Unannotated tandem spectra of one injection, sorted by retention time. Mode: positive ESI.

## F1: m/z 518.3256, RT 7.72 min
97.0992, 2636
98.1045, 1909
112.0513, 3364
135.0771, 2910
165.0517, 2303
171.0981, 1758
209.0760, 2424
216.9376, 2485
223.0962, 1727
227.1826, 2424
245.1516, 2242
266.9478, 1697
267.1632, 2759
303.1899, 2273
309.2723, 2759
313.2775, 2424
313.3048, 1788
325.0687, 1666
347.1673, 2212
381.3365, 2273
410.2799, 3120
419.2999, 1878
483.3643, 3029
515.3220, 2455
515.3506, 2546
515.3775, 3152
516.3478, 9999
518.3331, 3818

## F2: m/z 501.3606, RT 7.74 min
95.0513, 1883
97.1000, 2162
107.0808, 1300
136.1163, 1008
165.0867, 1153
197.0054, 1074
201.9360, 1114
227.1255, 6816
227.1548, 1034
228.1335, 2453
229.1310, 1180
244.1293, 1804
245.1379, 9296
246.1329, 1088
257.8196, 995
264.2693, 1273
311.3013, 1074
313.2731, 9125
313.3229, 968
331.3316, 995
375.1213, 1764
396.0319, 1326
430.7936, 995
481.3187, 955
481.3590, 1088
483.3648, 9999
484.3668, 1141
499.3683, 1459

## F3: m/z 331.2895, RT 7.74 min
84.9354, 6958
117.0698, 9221
135.0890, 9393
207.2049, 5481
231.1756, 9999
268.8744, 6610
284.8464, 4696
313.2828, 5046
320.1017, 5999
329.1729, 4958

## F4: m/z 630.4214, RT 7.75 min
81.0693, 7587
113.1312, 5722
117.0867, 5790
149.1635, 9999
173.1090, 6757
175.1372, 5790
176.9981, 6137
181.1223, 6757
197.1083, 6274
197.1261, 5864
205.1461, 6967
233.1647, 6274
249.1133, 7997
301.2159, 5722
302.2071, 5585
302.7168, 6757
435.2200, 5380
439.3458, 6967
447.2872, 5790
448.2418, 7446
493.3114, 6069
505.3117, 5102
563.3840, 7519
574.3347, 5585
585.4014, 5585
612.2981, 7035
619.3983, 7172
627.4570, 7655

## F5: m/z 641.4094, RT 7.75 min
83.0856, 7109
117.0900, 8101
159.1111, 6776
175.1073, 5949
187.1073, 9999
269.1014, 6282
309.2203, 5949
311.2968, 8180
314.3084, 5866
321.1405, 7274
342.9526, 8760
362.1913, 9175
363.0746, 6364
393.2962, 6282
396.7418, 7274
432.0106, 5949
434.3434, 6199
462.3590, 6282
505.3494, 7685
527.3458, 7191
532.6756, 6117
542.3817, 6529
601.3287, 7936
623.4750, 6199
624.4879, 7936
625.3663, 6034
638.9347, 9584
639.4352, 9670

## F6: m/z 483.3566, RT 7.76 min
95.0804, 2940
97.1102, 4182
133.0836, 2288
137.0919, 1764
153.0864, 2288
154.0898, 3333
173.0840, 3201
189.1108, 5031
195.0952, 1994
208.1288, 4147
217.1467, 3660
239.2286, 2155
241.0235, 2155
271.1786, 1861
283.2594, 2482
314.2779, 1797
319.0347, 3006
338.8776, 3723
353.2103, 1600
385.1134, 2091
400.7733, 1861
419.3410, 2776
440.1826, 2646
463.2445, 2809
463.9791, 2352
469.3443, 2646
481.3578, 9999
481.3980, 4084

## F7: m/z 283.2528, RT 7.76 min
93.0602, 5253
125.1509, 6779
139.1079, 8640
140.1137, 5844
171.1138, 7454
191.1778, 4153
231.1249, 4320
261.8918, 5593
265.2484, 9999
279.8967, 4913

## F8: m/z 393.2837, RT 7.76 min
86.9283, 1500
332.9016, 5080
347.9040, 3833
354.2902, 5833
372.2407, 4417
375.1570, 4498
375.2483, 4498
377.7279, 4583
390.4026, 3165
391.2756, 9999

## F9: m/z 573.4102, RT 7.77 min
109.0723, 9999
135.0793, 6165
195.0951, 2083
225.1148, 3751
233.1758, 8168
245.9408, 4835
266.9390, 1500
283.1704, 4667
284.2510, 9419
285.8155, 7918
313.2687, 5167
317.1635, 5500
339.6967, 6416
346.2188, 2001
370.7812, 7081
371.3249, 4835
400.2982, 6752
427.2966, 3583
450.7370, 6916
459.2643, 5833
528.4153, 3751
537.3605, 6584
537.6125, 1000
540.3249, 1750
552.7731, 5332
569.3705, 2916
570.4959, 2666
571.4225, 6752

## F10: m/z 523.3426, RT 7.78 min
97.0266, 3150
123.1246, 4020
161.0876, 3586
169.1281, 3423
184.8878, 5706
193.0894, 2826
207.2090, 2934
211.0964, 3370
214.2238, 3097
251.2436, 4237
261.1521, 4563
269.1311, 3586
285.2752, 3043
286.2829, 4888
303.0765, 2934
332.2166, 2553
355.0629, 2880
381.2924, 4347
401.9857, 3423
442.8043, 2880
475.3435, 4237
498.0139, 3150
501.7762, 4727
505.3400, 2663
507.4225, 9668
521.2365, 5541
521.3373, 9999
521.4164, 7826

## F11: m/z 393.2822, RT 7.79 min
175.0398, 3033
183.9197, 2022
187.0983, 9883
234.8909, 5954
235.1394, 2022
253.7274, 6179
339.1966, 2921
391.2707, 5504
391.3152, 9999

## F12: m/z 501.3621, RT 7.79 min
95.0861, 3713
125.0950, 2856
171.1019, 3464
199.0603, 1964
203.1786, 1821
215.0789, 1357
227.1290, 4284
245.1424, 2822
247.1409, 3178
260.0492, 1786
265.8742, 643
293.7220, 3427
314.2723, 3357
331.1916, 2678
350.3199, 1893
355.7902, 643
361.0504, 1036
381.2942, 2322
436.9184, 893
438.8254, 1465
438.9925, 1142
440.3291, 2357
483.3629, 9999
484.3673, 3894
494.2870, 536
499.2661, 2678
499.3724, 8891
499.7973, 1000

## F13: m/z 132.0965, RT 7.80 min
86.0957, 9999
99.5138, 5481
100.5102, 4475

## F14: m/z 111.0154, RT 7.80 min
92.0046, 9999
100.9554, 2813

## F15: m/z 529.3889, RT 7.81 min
119.0816, 4166
125.0939, 4344
175.1340, 4465
176.0300, 5475
182.0875, 4701
189.1653, 5892
227.1296, 9698
245.1423, 4344
246.1399, 4878
329.2331, 6843
331.1574, 4048
335.2712, 3035
340.3029, 1071
391.4554, 5295
443.3440, 5653
455.3704, 5892
495.2176, 4284
495.3666, 4225
499.2424, 1666
503.2712, 3094
510.7151, 6069
525.5532, 1250
525.9258, 3691
526.0559, 6069
526.3531, 3274
526.3849, 3569
527.4053, 9999

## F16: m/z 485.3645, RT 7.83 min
89.0584, 1796
147.0495, 905
163.1094, 1017
173.1147, 947
179.2323, 1198
205.0536, 947
221.1473, 905
231.1597, 1044
242.8219, 473
255.0556, 919
260.0005, 1072
265.2544, 1044
315.1638, 418
340.8155, 209
374.4065, 682
387.2662, 696
412.0074, 891
439.0294, 251
444.9709, 1072
448.3808, 1754
459.3547, 738
476.7673, 251
480.6678, 807
482.3471, 710
483.3775, 9999

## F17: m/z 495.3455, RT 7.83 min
121.0987, 9693
133.0596, 6742
177.1131, 4166
191.1079, 5608
211.1262, 5380
218.1483, 5453
237.1462, 4241
275.1298, 6514
283.0758, 1440
315.2224, 1060
320.2259, 5680
320.9824, 9999
345.2047, 3788
398.8443, 5453
423.2953, 7120
426.2551, 3410
439.3245, 4697
454.8315, 4469
475.3734, 3029
479.2006, 4621
480.3767, 2500
493.2720, 984
493.3501, 3635

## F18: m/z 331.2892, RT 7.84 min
79.0071, 1125
131.0901, 6875
149.0578, 9999
230.8647, 4248
314.2993, 4248

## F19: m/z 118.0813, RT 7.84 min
118.0839, 9999
118.1950, 1483
118.4158, 805

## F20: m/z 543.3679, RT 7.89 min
157.1230, 9999
173.0855, 3881
175.1309, 2985
232.1317, 7315
233.8980, 5746
259.1373, 5523
271.1530, 7164
295.1816, 6046
302.2055, 5451
371.9004, 1941
373.2878, 1866
404.7983, 2314
424.7405, 7092
427.3197, 3434
447.5089, 1344
496.1779, 3061
520.5631, 1492
526.4138, 6193
527.2149, 3210
540.3608, 6193
540.4165, 3807
541.0741, 4105

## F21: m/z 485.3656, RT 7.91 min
135.0007, 7170
197.1491, 5070
231.0081, 5941
240.2483, 1304
249.1036, 6011
313.8450, 3332
334.0892, 1304
363.2932, 2463
368.9291, 6521
450.9579, 4346
482.3823, 9999
483.3217, 3332
483.3828, 4708

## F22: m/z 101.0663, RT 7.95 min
100.5104, 3379
101.0699, 9999

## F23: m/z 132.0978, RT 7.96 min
86.0975, 9999
87.0502, 2096
111.0169, 3950
115.9609, 7179

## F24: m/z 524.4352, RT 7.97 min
133.0890, 3760
151.9548, 1538
178.1127, 5981
190.8987, 3246
201.8613, 4358
271.1501, 6066
272.0654, 1538
313.2764, 4103
328.1533, 3504
339.1774, 5641
354.2107, 6923
354.2339, 5556
363.2480, 3674
369.2854, 3930
447.1592, 3246
455.2498, 6237
486.2727, 1965
507.4354, 3589
508.4319, 9999
521.3333, 5811
521.3641, 5811
521.4207, 4103
522.3409, 3419
522.3839, 8461

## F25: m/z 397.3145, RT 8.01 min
137.0936, 6434
155.0070, 7324
170.9918, 8910
235.9191, 6235
288.1294, 3563
300.8226, 9999
336.3248, 2079
359.9303, 2475
395.1749, 5442
395.2109, 7028

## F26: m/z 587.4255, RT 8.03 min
95.0814, 9133
99.0798, 8188
112.0159, 8360
117.0887, 6377
141.1659, 8705
155.0796, 5688
184.8897, 8016
196.0686, 4222
231.1316, 8272
234.1764, 8533
256.2691, 6289
270.0669, 3619
285.1845, 9738
302.1621, 5944
312.2127, 4308
313.2049, 5772
347.2341, 6550
360.3239, 1551
367.2715, 4394
485.3792, 5516
542.8348, 4739
547.9907, 4222
549.7828, 7755
584.3925, 6550
584.6769, 5772
585.3696, 5688
585.3997, 9999

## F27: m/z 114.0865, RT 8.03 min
113.0738, 3296
114.0900, 9999

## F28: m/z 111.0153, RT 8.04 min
87.0045, 9040
97.0082, 9999
100.0143, 8652

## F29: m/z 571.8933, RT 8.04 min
99.0797, 4890
117.0877, 3600
117.9591, 4179
157.1218, 9999
164.9539, 4443
175.1267, 4533
181.1181, 3555
206.1424, 2800
233.1774, 9690
255.1545, 3111
273.2040, 3111
299.2727, 2400
313.2041, 2800
353.2322, 3021
371.2462, 3690
372.2507, 3288
403.1692, 3243
420.2392, 5778
470.3176, 2711
505.3509, 3510
528.4875, 2667
531.3474, 3021
540.4181, 2400
540.5108, 2622
548.3793, 2800
567.3401, 2979
569.4255, 2489
569.5468, 4401

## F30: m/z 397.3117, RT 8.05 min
80.9448, 2901
117.0895, 7954
160.9908, 5803
171.0025, 9999
190.1649, 7848
237.1623, 5803
258.1118, 9030
269.0406, 8060
287.0544, 7310
287.2740, 7204
335.8382, 1398
337.2425, 6985
338.7526, 1935
343.8694, 8492
352.3636, 5375
377.2968, 6128
381.8780, 6234
395.2136, 6234
395.3071, 7742

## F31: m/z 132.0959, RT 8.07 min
86.0958, 9999
97.9584, 2619
108.8676, 1205
117.9595, 1898
120.0218, 2741

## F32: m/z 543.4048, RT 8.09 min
90.0667, 9999
95.0811, 6000
134.0581, 8834
144.0786, 9665
208.1695, 6334
226.9569, 5248
228.2213, 6419
249.1608, 8082
255.2279, 5582
263.1239, 4833
277.9988, 4917
296.0132, 7415
313.2679, 6085
325.3115, 6334
337.2550, 5418
339.3227, 9167
344.8227, 8251
345.8236, 6752
396.1908, 6085
404.7511, 5831
447.2825, 4751
469.3658, 5751
478.8713, 4083
507.9860, 6752
509.3795, 4250
528.2091, 8585
538.6996, 4499
540.4262, 6000

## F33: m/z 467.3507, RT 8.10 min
137.0300, 8638
185.1252, 8638
198.9412, 1844
207.1366, 7280
247.1580, 6210
289.1797, 6114
303.8129, 1746
402.8215, 5823
409.3596, 7861
442.0873, 1456
448.2475, 3202
465.3562, 9999

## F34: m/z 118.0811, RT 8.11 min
118.0380, 2151
118.0848, 9999

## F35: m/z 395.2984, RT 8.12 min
85.0946, 887
181.1093, 9187
349.1817, 5803
361.3040, 7901
374.2614, 1451
393.2930, 9999

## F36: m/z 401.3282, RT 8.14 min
185.9508, 6517
207.0192, 7412
227.1724, 6517
239.0851, 7412
253.1931, 5895
295.1831, 4463
352.8575, 7231
370.4126, 1607
378.1656, 2322
378.2602, 7497
383.3330, 4019
395.2301, 7231
399.2401, 9999

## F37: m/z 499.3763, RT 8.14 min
158.9619, 7330
184.8975, 5667
193.1922, 7444
262.8649, 9221
388.8161, 5000
468.7542, 9999
479.3695, 5777
481.0081, 8443
487.8476, 3890
497.3551, 6220

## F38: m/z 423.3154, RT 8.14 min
90.0937, 365
126.0923, 1927
189.1651, 1420
205.0635, 365
224.0955, 1379
245.2265, 1481
309.0609, 1765
341.2561, 1359
354.2915, 1582
355.1244, 1379
360.2267, 791
377.8098, 1927
397.2249, 1297
406.3184, 1947
419.2151, 1014
421.2690, 1420
421.3601, 1136
423.3211, 9999

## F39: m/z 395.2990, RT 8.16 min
97.9762, 1135
111.1146, 3334
164.1517, 4752
186.9879, 2517
329.2448, 2873
353.2810, 2270
377.3208, 1454
391.0801, 1064
391.6951, 1489
393.2596, 1773
393.2928, 9999

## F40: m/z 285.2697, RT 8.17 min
193.0945, 6455
239.8899, 9549
241.1182, 6182
265.2616, 7456
267.2695, 9999
268.2622, 2638
280.9100, 9365

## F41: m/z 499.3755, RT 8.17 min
117.0921, 2399
134.9959, 7914
138.0837, 1439
187.0628, 9999
296.9589, 5119
313.2671, 7196
362.8287, 5119
401.9781, 1439
405.1454, 6239
410.7901, 5756
416.7637, 5837
419.3806, 4158
450.8845, 3598
455.0909, 6316
481.3418, 5517
497.3351, 3519
497.3979, 4158

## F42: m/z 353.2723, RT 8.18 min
93.9202, 984
118.0696, 1803
254.8764, 6503
282.8463, 4917
311.2783, 3225
313.2929, 9999
329.8823, 1421
330.8827, 3715
331.3026, 7104
335.1398, 3115
348.9522, 655
349.3157, 3442
349.3378, 4316
351.2107, 2514

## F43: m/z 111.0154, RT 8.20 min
97.0100, 9999
97.9546, 8916
98.8859, 8644

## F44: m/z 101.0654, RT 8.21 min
90.0005, 1988
101.0689, 9999

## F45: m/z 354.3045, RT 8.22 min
75.0241, 3479
80.9623, 3242
113.0752, 2727
171.9273, 712
238.9265, 2610
251.1288, 2688
272.1422, 2649
331.2979, 9999
332.3152, 1937
333.3133, 2292
337.2295, 1897
352.2166, 4506

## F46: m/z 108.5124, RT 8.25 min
80.0814, 9999

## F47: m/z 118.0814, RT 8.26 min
100.0101, 2290
118.0851, 9999

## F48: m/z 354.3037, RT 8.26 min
127.0906, 2474
195.1414, 4467
218.9138, 2612
218.9385, 1615
298.1185, 3264
313.2902, 7592
331.3010, 9999
331.3325, 4021
332.3109, 2956
333.3080, 3093
336.9075, 2990
350.3304, 2302
352.2403, 2336

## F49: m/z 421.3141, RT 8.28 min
118.0781, 9999
260.8550, 4647
317.2851, 6313
348.7563, 3682
351.3955, 1578
375.1053, 1052
406.2850, 1929

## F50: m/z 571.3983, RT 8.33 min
181.0562, 5030
183.0924, 5207
237.1440, 3173
273.2497, 4249
304.9024, 1976
349.2449, 4370
384.7378, 2694
391.1947, 3891
413.2691, 1856
418.7632, 4370
428.7350, 778
431.9364, 658
455.2581, 3831
461.3371, 4129
471.3221, 9999
472.3278, 7303
483.3281, 3531
496.3438, 2573
524.2851, 3891
534.6921, 2573
539.3911, 2933
554.3683, 2813
568.4637, 2933
569.3725, 4491

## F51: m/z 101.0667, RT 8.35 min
78.7298, 606
101.0689, 9999

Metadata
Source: Homo sapiens
Acquired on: maXis
Run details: clinical group: healthy; extract: ethanol-water 1:1; material: facial skin swab; method: C18 reverse phase, ESI positive, maXis
Dataset: Shiseido skin samples
Accession: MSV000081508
